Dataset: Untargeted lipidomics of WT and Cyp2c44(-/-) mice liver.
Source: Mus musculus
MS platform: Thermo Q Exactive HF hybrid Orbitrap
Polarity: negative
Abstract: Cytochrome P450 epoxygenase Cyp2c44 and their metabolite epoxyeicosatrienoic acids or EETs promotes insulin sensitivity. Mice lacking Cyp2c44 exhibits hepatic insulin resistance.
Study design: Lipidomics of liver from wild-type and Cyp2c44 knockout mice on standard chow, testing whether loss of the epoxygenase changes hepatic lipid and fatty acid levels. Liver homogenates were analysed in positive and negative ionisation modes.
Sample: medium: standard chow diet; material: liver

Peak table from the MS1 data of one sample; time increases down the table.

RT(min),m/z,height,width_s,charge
5.06,539.322,1.6e5,14,-
5.06,344.094,1.5e5,5,-
5.06,626.332,1.3e5,11,-
5.06,650.368,1.2e5,7,1
5.06,613.432,1.1e5,27,1
5.08,339.201,8.6e5,6,-
5.10,526.295,5.9e5,6,1
5.10,532.305,4.2e5,6,-
5.10,423.349,1.7e5,12,1
5.10,664.384,1.5e5,5,-
5.10,392.264,1.1e5,5,-
5.12,768.395,1.3e5,12,-
5.12,954.447,1.2e5,20,1
5.14,616.362,5.4e5,5,-
5.14,520.266,2.9e5,5,1
5.14,509.289,1.5e5,6,-
5.14,417.213,1.4e5,19,-
5.14,337.276,1.3e5,9,-
5.14,511.327,1.2e5,8,-
5.16,696.373,4.4e5,8,1
5.16,383.281,3.8e5,12,1
5.16,680.378,1.6e5,11,1
5.16,380.281,1.4e5,5,-
5.16,890.467,1.4e5,12,1
5.16,710.390,1.3e5,10,1
5.16,409.237,1.2e5,5,-
5.18,594.341,6.7e5,6,1
5.18,634.334,4.0e5,5,1
5.18,381.232,3.9e5,5,-
5.18,506.289,3.0e5,5,-
5.18,1010.510,1.5e5,13,-
5.18,616.326,1.4e5,6,-
5.18,572.384,1.2e5,5,-
5.18,595.421,1.1e5,45,-
5.20,416.281,6.7e5,4,-
5.20,455.375,2.3e5,5,-
5.20,437.328,1.5e5,12,-
5.20,443.301,1.2e5,7,-
5.22,608.354,2.5e5,4,-
5.22,249.186,1.2e5,4,-
5.24,541.564,4.7e5,5,-
5.24,319.228,3.4e5,5,-
5.24,1103.651,2.8e5,8,1
5.25,336.255,3.7e5,5,-
5.25,258.916,2.7e5,5,-
5.25,1025.635,2.1e5,5,-
5.25,258.924,2.0e5,4,-
5.25,584.355,1.9e5,5,-
5.25,259.167,1.8e5,4,-
5.25,585.401,1.0e5,12,-
5.27,537.226,1.2e6,8,-
5.27,543.463,1.2e6,8,-
5.27,968.615,3.9e5,4,-
5.27,557.321,1.6e5,9,-
5.29,432.333,7.1e5,4,1
5.30,345.244,1.3e6,5,-
5.30,656.378,6.9e5,5,1
5.30,395.317,6.7e5,15,1
5.30,552.293,4.5e5,5,-
5.30,1119.684,2.5e5,6,1
5.30,592.325,1.1e5,5,-
5.32,642.362,9.3e5,6,1
5.32,275.202,9.2e5,5,-
5.32,485.337,5.9e5,5,-
5.32,413.328,5.0e5,6,-
5.32,481.353,3.5e5,14,1
5.32,507.368,2.0e5,16,-
5.32,722.390,1.9e5,9,-
5.32,455.339,1.8e5,6,-
5.32,423.312,1.7e5,10,-
5.32,399.349,1.5e5,12,-
5.34,407.317,9.0e5,6,-
5.34,439.343,6.7e5,15,1
5.34,341.307,4.1e5,6,-
5.34,922.458,3.9e5,19,1
5.34,285.244,1.9e5,6,-
5.34,1010.510,1.4e5,8,1
5.34,718.393,1.3e5,12,-
5.36,947.611,1.2e6,6,1
5.36,726.421,7.7e5,6,1
5.36,931.581,7.3e5,3,-
5.36,524.300,3.0e5,5,-
5.36,1031.632,2.4e5,5,-
5.36,536.241,1.3e5,6,-
5.38,449.899,1.2e6,6,-
5.38,454.678,1.1e6,6,-
5.38,1358.849,1.1e6,3,-
5.38,845.468,9.4e5,6,1
5.38,520.265,8.3e5,7,1
5.38,255.233,3.9e5,9,-
5.38,552.205,2.8e5,3,-
5.38,927.546,2.1e5,5,-
5.38,892.479,1.7e5,7,-
5.40,572.383,9.6e5,6,-
5.40,1426.914,4.1e5,6,1
5.40,634.373,2.9e5,5,-
5.40,392.281,2.6e5,5,-
5.40,300.960,1.6e5,8,-
5.40,415.270,1.1e5,11,-
5.40,511.328,1.1e5,13,-
5.40,685.413,1.1e5,22,-
5.42,458.349,1.2e6,5,1
5.42,466.293,3.3e5,6,1
5.42,1094.739,3.0e5,5,-
5.42,732.410,1.3e5,9,-
5.42,989.585,1.1e5,5,-
5.44,1087.695,1.2e6,5,1
5.44,634.334,5.2e5,6,1
5.44,556.318,4.6e5,6,-
5.44,319.228,4.4e5,6,-
5.44,506.325,4.2e5,6,-
5.44,568.326,3.0e5,6,-
5.44,1061.679,1.2e5,6,-
5.46,554.309,9.3e5,7,1
5.46,528.310,8.1e5,6,-
5.46,437.364,4.0e5,11,1
5.46,540.296,2.1e5,5,-
5.46,682.394,1.8e5,7,-
5.46,648.351,1.2e5,12,-
5.48,650.368,7.1e5,7,1
5.48,368.281,4.2e5,5,-
5.48,684.409,2.8e5,22,-
5.48,668.378,2.2e5,6,-
5.48,698.425,1.8e5,12,1
5.48,630.342,1.3e5,6,-
5.50,321.211,4.5e5,5,-
5.50,738.421,2.2e5,6,1
5.50,592.326,1.9e5,6,-
5.50,257.212,1.2e5,6,-
5.52,423.349,5.3e5,6,-
5.52,564.331,3.5e5,6,-
5.52,676.383,2.4e5,5,-
5.52,618.341,1.2e5,5,-
5.54,752.436,7.9e5,7,1
5.54,350.271,3.5e5,5,-
5.54,484.331,3.0e5,6,-
5.54,458.275,2.5e5,5,-
5.54,857.429,1.5e5,6,-
5.54,620.358,1.4e5,13,-
5.54,534.284,1.1e5,6,-
5.56,931.582,3.2e5,7,1
5.56,964.640,2.3e5,5,-
5.58,546.282,9.0e5,7,1
5.58,550.316,7.1e5,8,1
5.58,504.310,6.9e5,6,1
5.58,421.333,5.4e5,6,1
5.58,478.094,5.1e5,7,-
5.58,321.244,4.4e5,5,-
5.58,506.326,2.4e5,6,-
5.58,979.577,2.2e5,5,-
5.58,999.644,1.8e5,7,1
5.58,479.330,1.8e5,5,-
5.58,592.288,1.6e5,5,-
5.58,578.217,1.2e5,6,-
5.60,584.357,1.1e6,5,1
5.60,599.320,9.8e5,6,1
5.62,353.307,8.8e5,6,1
5.62,524.336,7.0e5,5,1
5.62,666.363,6.9e5,8,1
5.62,652.383,6.2e5,6,1
5.62,580.326,4.4e5,6,1
5.62,523.326,1.5e5,5,-
5.62,642.341,1.0e5,7,-
5.63,650.368,1.0e6,6,1
5.63,524.300,3.0e5,5,-
5.63,845.467,2.3e5,5,-
5.63,492.310,1.6e5,9,-
5.65,557.363,3.1e5,5,-
5.65,668.379,2.8e5,6,-
5.65,251.202,2.6e5,5,-
5.65,351.128,2.3e5,6,-
5.65,588.331,1.8e5,12,-
5.65,396.125,1.5e5,5,-
5.67,676.420,2.8e5,7,-
5.67,778.452,1.2e5,5,-
5.70,666.398,7.5e5,6,1
5.70,496.305,3.6e5,5,-
5.70,680.378,3.1e5,8,-
5.70,622.335,2.0e5,5,-
5.72,690.399,9.5e5,9,1
5.72,681.297,9.5e5,5,-
5.72,930.538,1.6e5,37,-
5.73,509.385,9.8e5,7,1
5.73,411.349,9.5e5,7,1
5.73,576.331,8.3e5,8,1
5.73,355.323,7.7e5,7,1
5.73,539.396,7.5e5,7,1
5.73,439.344,7.3e5,6,1
5.73,283.192,7.0e5,7,-
5.73,427.343,6.9e5,7,1
5.73,423.349,6.6e5,7,1
5.73,541.412,6.5e5,6,1
5.73,385.261,5.7e5,4,-
5.73,583.458,5.4e5,7,-
5.73,525.382,5.4e5,8,1
5.73,413.365,5.3e5,13,1
5.73,469.354,5.3e5,7,1
5.73,451.344,5.2e5,10,-
5.73,437.364,5.2e5,7,-
5.73,479.375,5.2e5,6,1
5.73,495.370,4.6e5,7,-
5.73,602.347,4.6e5,4,-
5.73,625.468,4.5e5,7,-
5.73,537.417,4.3e5,7,-
5.73,311.224,4.3e5,7,-
5.73,485.386,4.3e5,7,-
5.73,569.406,4.3e5,6,1
5.73,387.203,4.2e5,6,-
5.73,596.357,4.1e5,22,1
5.73,446.141,4.1e5,7,1
5.73,595.422,4.0e5,7,1
5.73,507.405,3.7e5,6,-
5.73,579.427,3.7e5,7,1
5.73,255.088,3.5e5,8,-
5.73,653.463,3.5e5,7,1
5.73,586.315,3.2e5,4,-
5.73,639.447,3.2e5,7,1
5.73,461.241,3.2e5,6,-
5.73,389.283,3.1e5,7,-
5.73,555.390,3.1e5,8,1
5.73,441.323,3.1e5,7,-
5.73,433.209,3.0e5,6,-
5.73,549.417,3.0e5,6,-
5.73,595.459,3.0e5,7,-
5.73,503.316,2.9e5,4,-
5.73,581.406,2.8e5,8,-
5.73,557.406,2.8e5,7,-
5.73,499.365,2.7e5,6,-
5.73,599.416,2.7e5,9,-
5.73,697.489,2.6e5,6,-
5.73,403.162,2.4e5,7,-
5.73,475.219,2.4e5,6,-
5.73,447.188,2.3e5,8,-
5.73,695.474,2.2e5,7,-
5.73,507.370,2.2e5,7,-
5.73,513.381,2.1e5,7,-
5.73,596.321,2.0e5,8,-
5.73,297.135,2.0e5,7,-
5.73,497.312,1.9e5,5,-
5.73,543.428,1.9e5,8,-
5.73,497.350,1.9e5,8,-
5.73,359.208,1.9e5,7,-
5.73,473.241,1.9e5,7,-
5.73,426.332,1.8e5,4,-
5.73,713.484,1.8e5,7,-
5.73,635.453,1.7e5,25,-
5.73,377.183,1.7e5,8,-
5.73,429.177,1.7e5,7,-
5.73,643.478,1.7e5,6,-
5.73,371.281,1.6e5,7,-
5.73,369.156,1.6e5,6,-
5.73,657.457,1.6e5,9,-
5.73,727.500,1.5e5,6,-
5.73,607.423,1.5e5,7,-
5.73,305.125,1.5e5,9,-
5.73,389.220,1.4e5,7,-
5.73,233.103,1.4e5,23,-
5.73,283.155,1.4e5,9,-
5.73,597.473,1.3e5,7,-
5.73,327.219,1.2e5,21,-
5.75,273.098,1.2e6,8,-
5.75,702.360,1.2e6,4,1
5.75,347.223,1.1e6,4,-
5.75,245.103,1.0e6,7,1
5.75,473.283,9.8e5,6,1
5.75,397.260,9.0e5,6,-
5.75,511.401,8.9e5,7,1
5.75,231.088,8.6e5,8,-
5.75,567.427,8.4e5,7,1
5.75,493.391,7.9e5,6,1
5.75,483.369,7.5e5,22,1
5.75,702.399,7.4e5,6,1
5.75,497.386,7.2e5,7,1
5.75,553.412,6.8e5,7,1
5.75,523.401,6.8e5,7,1
5.75,455.376,6.3e5,7,1
5.75,551.432,6.3e5,7,1
5.75,265.148,5.8e5,4,-
5.75,413.328,5.5e5,6,-
5.75,597.437,5.5e5,7,1
5.75,583.422,5.2e5,7,-
5.75,403.198,4.5e5,7,-
5.75,329.161,4.5e5,7,-
5.75,580.326,4.4e5,6,-
5.75,890.468,4.4e5,12,1
5.75,441.359,4.4e5,8,1
5.75,375.167,4.3e5,7,-
5.75,481.354,3.8e5,7,-
5.75,419.193,3.8e5,7,-
5.75,539.432,3.7e5,7,-
5.75,527.396,3.7e5,7,-
5.75,565.411,3.7e5,7,-
5.75,471.406,3.7e5,7,-
5.75,285.098,3.6e5,7,-
5.75,389.183,3.5e5,7,-
5.75,471.370,3.5e5,7,-
5.75,641.463,3.5e5,7,-
5.75,436.112,3.5e5,4,-
5.75,509.420,3.4e5,7,-
5.75,467.338,3.3e5,6,-
5.75,609.437,3.3e5,7,-
5.75,555.427,3.2e5,7,-
5.75,431.229,3.2e5,7,-
5.75,637.468,3.1e5,7,-
5.75,537.381,3.1e5,7,-
5.75,551.397,3.1e5,7,-
5.75,477.235,3.0e5,6,-
5.75,383.281,3.0e5,7,-
5.75,614.346,3.0e5,4,-
5.75,535.401,2.9e5,7,-
5.75,607.458,2.9e5,7,-
5.75,343.141,2.9e5,7,-
5.75,622.372,2.9e5,14,-
5.75,415.199,2.9e5,7,-
5.75,613.432,2.8e5,7,-
5.75,625.431,2.8e5,6,-
5.75,417.139,2.8e5,4,-
5.75,329.125,2.7e5,7,-
5.75,469.391,2.7e5,7,-
5.75,431.193,2.7e5,7,-
5.75,459.224,2.6e5,6,-
5.75,417.214,2.6e5,7,-
5.75,385.297,2.6e5,7,-
5.75,447.225,2.6e5,6,-
5.75,375.203,2.6e5,6,-
5.75,417.178,2.6e5,7,-
5.75,611.417,2.6e5,8,-
5.75,445.245,2.6e5,6,-
5.75,511.366,2.5e5,7,-
5.75,241.072,2.4e5,8,-
5.75,594.341,2.4e5,8,-
5.75,599.452,2.3e5,8,-
5.75,327.146,2.3e5,7,-
5.75,347.136,2.3e5,7,-
5.75,391.162,2.3e5,9,-
5.75,313.167,2.3e5,7,-
5.75,683.510,2.2e5,6,-
5.75,683.474,2.2e5,6,-
5.75,651.448,2.2e5,8,-
5.75,359.136,2.2e5,7,-
5.75,505.267,2.2e5,6,-
5.75,397.296,2.1e5,7,-
5.75,333.120,2.1e5,7,-
5.75,627.483,2.1e5,7,-
5.75,627.448,2.1e5,7,-
5.75,461.204,2.1e5,10,-
5.75,381.302,2.0e5,8,-
5.75,499.402,2.0e5,7,-
5.75,679.480,2.0e5,7,-
5.75,655.442,2.0e5,7,-
5.75,451.380,2.0e5,8,-
5.75,520.305,2.0e5,6,-
5.75,309.174,2.0e5,8,-
5.75,357.193,2.0e5,7,-
5.75,612.330,1.9e5,7,-
5.75,399.312,1.9e5,6,-
5.75,319.141,1.9e5,9,-
5.75,523.366,1.9e5,7,-
5.75,621.438,1.8e5,7,-
5.75,203.056,1.8e5,7,-
5.75,711.505,1.8e5,8,-
5.75,601.432,1.8e5,4,-
5.75,341.125,1.8e5,7,-
5.75,874.471,1.8e5,8,-
5.75,489.235,1.7e5,7,-
5.75,521.385,1.7e5,8,-
5.75,567.391,1.7e5,9,-
5.75,597.402,1.7e5,10,-
5.75,637.433,1.7e5,7,-
5.75,341.234,1.7e5,7,-
5.75,517.267,1.7e5,8,-
5.75,443.229,1.7e5,7,-
5.75,529.412,1.7e5,7,-
5.75,413.182,1.7e5,7,-
5.75,405.214,1.6e5,9,-
5.75,681.458,1.6e5,7,-
5.75,543.392,1.6e5,8,-
5.75,255.124,1.6e5,12,-
5.75,571.423,1.6e5,8,-
5.75,483.334,1.6e5,8,-
5.75,753.516,1.6e5,8,-
5.75,533.261,1.6e5,7,-
5.75,612.455,1.5e5,8,-
5.75,786.457,1.4e5,13,-
5.75,341.198,1.4e5,16,-
5.75,357.229,1.3e5,6,-
5.75,443.193,1.3e5,7,-
5.75,908.550,1.2e5,12,-
5.77,481.390,1.2e6,7,1
5.77,439.380,6.6e5,6,1
5.77,425.365,5.2e5,6,-
5.77,417.287,4.1e5,4,-
5.77,214.969,3.9e5,21,-
5.77,534.320,3.8e5,3,-
5.77,443.302,3.4e5,3,-
5.77,455.339,2.6e5,8,-
5.77,487.319,2.4e5,6,-
5.77,692.412,2.1e5,9,-
5.77,653.499,1.4e5,8,-
5.79,391.244,6.2e5,3,-
